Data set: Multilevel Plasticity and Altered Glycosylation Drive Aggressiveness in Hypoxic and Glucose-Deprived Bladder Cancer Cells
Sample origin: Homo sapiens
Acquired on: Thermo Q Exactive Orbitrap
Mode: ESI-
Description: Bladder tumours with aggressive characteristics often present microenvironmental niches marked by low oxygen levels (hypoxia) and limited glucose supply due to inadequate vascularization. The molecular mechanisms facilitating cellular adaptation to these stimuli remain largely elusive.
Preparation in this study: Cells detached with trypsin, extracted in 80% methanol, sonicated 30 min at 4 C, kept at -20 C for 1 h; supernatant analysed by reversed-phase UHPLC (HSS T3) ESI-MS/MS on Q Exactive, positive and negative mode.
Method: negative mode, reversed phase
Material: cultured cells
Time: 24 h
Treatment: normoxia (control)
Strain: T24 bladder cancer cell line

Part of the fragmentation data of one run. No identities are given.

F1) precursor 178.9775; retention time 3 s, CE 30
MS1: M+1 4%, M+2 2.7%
strong (>30%): 134.987 90.997
medium (5-30%): 178.978
weak (<5%): 104.927

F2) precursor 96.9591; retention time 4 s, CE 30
strong (>30%): 96.959
medium (5-30%): 78.958 79.956

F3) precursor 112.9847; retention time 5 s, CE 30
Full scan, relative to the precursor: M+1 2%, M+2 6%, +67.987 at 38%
strong (>30%): 68.995
weak (<5%): 112.985

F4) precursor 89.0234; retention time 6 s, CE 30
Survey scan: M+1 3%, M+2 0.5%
strong (>30%): 89.023
weak (<5%): 87.008 71.013 53.067 71.072

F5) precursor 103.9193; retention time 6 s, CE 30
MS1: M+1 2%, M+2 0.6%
strong (>30%): 103.919
weak (<5%): 87.924 57.033 53.020

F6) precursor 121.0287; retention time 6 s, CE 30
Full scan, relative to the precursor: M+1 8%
strong (>30%): 121.029
weak (<5%): 93.034 101.745 118.023 87.456 51.509 58.795 63.465 52.633

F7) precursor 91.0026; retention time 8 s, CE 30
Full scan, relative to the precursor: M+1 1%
strong (>30%): 68.777 73.019 59.092 63.422 57.167

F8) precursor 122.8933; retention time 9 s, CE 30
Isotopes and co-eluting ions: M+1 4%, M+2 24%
strong (>30%): 122.893 78.997 87.924
medium (5-30%): 94.992 95.013 69.988

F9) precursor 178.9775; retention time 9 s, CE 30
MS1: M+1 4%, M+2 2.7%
strong (>30%): 134.987 90.997
medium (5-30%): 178.978
weak (<5%): 104.927

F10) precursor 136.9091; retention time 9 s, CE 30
strong (>30%): 92.919
medium (5-30%): 93.034
weak (<5%): 63.950

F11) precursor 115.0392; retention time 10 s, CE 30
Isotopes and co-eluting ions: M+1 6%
strong (>30%): 71.049 115.039
medium (5-30%): 59.012 97.028 102.988 69.951

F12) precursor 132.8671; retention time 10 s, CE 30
strong (>30%): 132.867
medium (5-30%): 92.629 83.294
weak (<5%): 69.591 54.602 84.499

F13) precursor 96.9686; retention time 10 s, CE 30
strong (>30%): 78.958 79.956

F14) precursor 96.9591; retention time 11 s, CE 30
strong (>30%): 96.959
medium (5-30%): 78.958 79.956

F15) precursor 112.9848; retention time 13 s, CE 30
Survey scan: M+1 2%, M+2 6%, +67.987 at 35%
strong (>30%): 68.995

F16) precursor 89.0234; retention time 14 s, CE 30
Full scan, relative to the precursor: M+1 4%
strong (>30%): 89.023
weak (<5%): 87.008 59.012 58.908 64.079

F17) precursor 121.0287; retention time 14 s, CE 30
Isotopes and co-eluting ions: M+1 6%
strong (>30%): 121.029
weak (<5%): 93.033 92.628 57.285 85.178 112.209 81.269 86.537 108.673 77.363

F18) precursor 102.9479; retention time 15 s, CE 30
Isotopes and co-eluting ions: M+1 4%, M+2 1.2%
strong (>30%): 87.924
medium (5-30%): 59.013 86.207 57.549 71.807 69.743 56.412 57.759 50.257 55.274

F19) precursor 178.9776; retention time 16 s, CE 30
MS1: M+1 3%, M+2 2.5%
strong (>30%): 134.987 90.997
medium (5-30%): 178.978
weak (<5%): 104.927

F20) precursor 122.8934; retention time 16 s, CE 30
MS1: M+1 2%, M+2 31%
strong (>30%): 122.893 78.997
medium (5-30%): 94.992 87.924 95.013 105.935

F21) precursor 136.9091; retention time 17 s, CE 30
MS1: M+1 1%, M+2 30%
strong (>30%): 92.919
medium (5-30%): 93.034 108.021 131.139
weak (<5%): 107.094 82.114 65.882

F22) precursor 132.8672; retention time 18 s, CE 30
strong (>30%): 132.867
medium (5-30%): 103.919
weak (<5%): 126.672 92.629 75.673 50.910

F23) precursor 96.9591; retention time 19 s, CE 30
strong (>30%): 96.959
medium (5-30%): 78.958 79.956

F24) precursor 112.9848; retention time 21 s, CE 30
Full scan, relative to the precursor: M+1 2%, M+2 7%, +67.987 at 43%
strong (>30%): 68.995
weak (<5%): 112.985

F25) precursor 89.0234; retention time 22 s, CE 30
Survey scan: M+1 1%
strong (>30%): 89.023
weak (<5%): 59.012 54.965 66.930 54.009

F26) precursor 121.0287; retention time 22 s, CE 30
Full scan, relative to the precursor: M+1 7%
strong (>30%): 121.029
weak (<5%): 93.034 92.626 65.878 65.044 92.765 93.394 54.364

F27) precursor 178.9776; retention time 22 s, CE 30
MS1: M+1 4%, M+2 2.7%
strong (>30%): 134.987 90.997
medium (5-30%): 178.977
weak (<5%): 103.920 104.927

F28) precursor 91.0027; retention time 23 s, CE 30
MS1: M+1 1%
strong (>30%): 80.522 85.698 56.424 68.904

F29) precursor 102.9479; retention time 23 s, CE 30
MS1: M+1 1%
strong (>30%): 87.924
medium (5-30%): 59.013 75.169 92.629 56.814 86.316 86.732 61.147 72.569 53.588 68.616

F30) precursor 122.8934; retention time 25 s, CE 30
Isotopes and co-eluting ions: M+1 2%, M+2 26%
strong (>30%): 122.893 78.997 87.924
medium (5-30%): 105.935 95.013 79.875

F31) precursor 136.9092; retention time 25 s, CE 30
strong (>30%): 92.919 93.034
medium (5-30%): 108.021

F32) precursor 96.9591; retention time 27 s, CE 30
strong (>30%): 96.959
medium (5-30%): 78.958 79.956

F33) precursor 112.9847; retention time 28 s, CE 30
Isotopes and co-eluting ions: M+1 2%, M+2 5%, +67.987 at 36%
strong (>30%): 68.995
weak (<5%): 112.985

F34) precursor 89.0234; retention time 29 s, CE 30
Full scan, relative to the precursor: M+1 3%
strong (>30%): 89.023
weak (<5%): 59.013 69.093 62.956

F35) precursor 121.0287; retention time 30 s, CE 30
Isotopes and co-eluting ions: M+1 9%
strong (>30%): 121.029
medium (5-30%): 93.033
weak (<5%): 81.642 71.044

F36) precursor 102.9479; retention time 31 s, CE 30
strong (>30%): 87.924 59.013 57.033

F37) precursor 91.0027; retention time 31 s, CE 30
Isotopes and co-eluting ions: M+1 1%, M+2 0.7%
strong (>30%): 87.472 83.423 59.343

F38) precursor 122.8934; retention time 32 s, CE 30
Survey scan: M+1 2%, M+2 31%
strong (>30%): 122.894 78.997
medium (5-30%): 94.992 87.924 95.013 60.047

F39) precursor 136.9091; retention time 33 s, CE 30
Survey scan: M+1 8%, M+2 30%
strong (>30%): 92.919
medium (5-30%): 93.034 87.925

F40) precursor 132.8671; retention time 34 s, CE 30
strong (>30%): 132.867
weak (<5%): 123.892 117.694 105.803 78.210 72.454 56.320 54.538 50.894

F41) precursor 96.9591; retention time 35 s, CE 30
strong (>30%): 96.959
medium (5-30%): 78.958 79.956

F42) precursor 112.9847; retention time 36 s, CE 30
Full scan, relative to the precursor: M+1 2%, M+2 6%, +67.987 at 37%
strong (>30%): 68.995
weak (<5%): 112.985

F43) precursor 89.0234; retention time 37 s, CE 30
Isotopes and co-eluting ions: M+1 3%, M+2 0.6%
strong (>30%): 89.023
weak (<5%): 86.796 85.486 66.489 53.395

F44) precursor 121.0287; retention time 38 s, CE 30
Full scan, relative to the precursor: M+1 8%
strong (>30%): 121.029
medium (5-30%): 93.034
weak (<5%): 92.629 88.805 119.514 58.084 52.733 106.320

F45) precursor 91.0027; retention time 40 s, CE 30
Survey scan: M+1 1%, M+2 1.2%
strong (>30%): 87.657 64.389 50.239

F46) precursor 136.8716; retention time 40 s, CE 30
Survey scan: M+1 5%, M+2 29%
strong (>30%): 92.919 93.034
medium (5-30%): 136.872 73.083 108.021

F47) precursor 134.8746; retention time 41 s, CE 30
strong (>30%): 90.997 134.875
medium (5-30%): 96.069

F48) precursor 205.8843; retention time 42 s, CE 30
strong (>30%): 162.982 118.992
medium (5-30%): 61.987 75.002 85.929
weak (<5%): 165.011 101.924 161.894 135.157 175.870 143.859 69.998

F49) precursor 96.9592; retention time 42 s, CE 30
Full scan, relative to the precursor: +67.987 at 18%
strong (>30%): 96.959
medium (5-30%): 78.958 79.956

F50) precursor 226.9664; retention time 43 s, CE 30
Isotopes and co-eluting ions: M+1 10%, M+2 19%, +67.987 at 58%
strong (>30%): 130.983 158.978 114.988
medium (5-30%): 86.993 102.988 70.998 131.984
weak (<5%): 115.989

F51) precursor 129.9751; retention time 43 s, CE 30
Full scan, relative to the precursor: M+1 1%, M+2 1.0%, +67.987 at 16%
strong (>30%): 61.987

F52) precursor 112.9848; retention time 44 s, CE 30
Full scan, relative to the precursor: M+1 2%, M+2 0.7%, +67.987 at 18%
strong (>30%): 68.995 84.990
medium (5-30%): 66.734 53.118 86.623 72.488 51.940 51.774

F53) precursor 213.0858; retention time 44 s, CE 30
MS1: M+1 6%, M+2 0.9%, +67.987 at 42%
strong (>30%): 145.098
weak (<5%): 165.002 146.102

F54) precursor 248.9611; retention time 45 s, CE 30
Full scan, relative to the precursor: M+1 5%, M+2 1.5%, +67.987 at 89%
strong (>30%): 112.985

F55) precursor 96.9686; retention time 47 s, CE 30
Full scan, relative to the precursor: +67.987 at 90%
strong (>30%): 78.958
medium (5-30%): 96.969

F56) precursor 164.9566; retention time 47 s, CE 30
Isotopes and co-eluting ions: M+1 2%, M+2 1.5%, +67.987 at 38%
strong (>30%): 96.969 78.958

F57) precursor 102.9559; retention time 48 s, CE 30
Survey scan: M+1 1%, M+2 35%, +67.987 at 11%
strong (>30%): 74.961
medium (5-30%): 102.956 74.023 72.008

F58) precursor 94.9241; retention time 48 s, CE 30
strong (>30%): 94.924

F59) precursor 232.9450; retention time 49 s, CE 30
strong (>30%): 96.969 78.958
medium (5-30%): 96.921 165.011 94.924 200.995 103.930 57.088

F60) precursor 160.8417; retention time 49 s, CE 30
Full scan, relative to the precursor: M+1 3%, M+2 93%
strong (>30%): 160.842
weak (<5%): 117.883
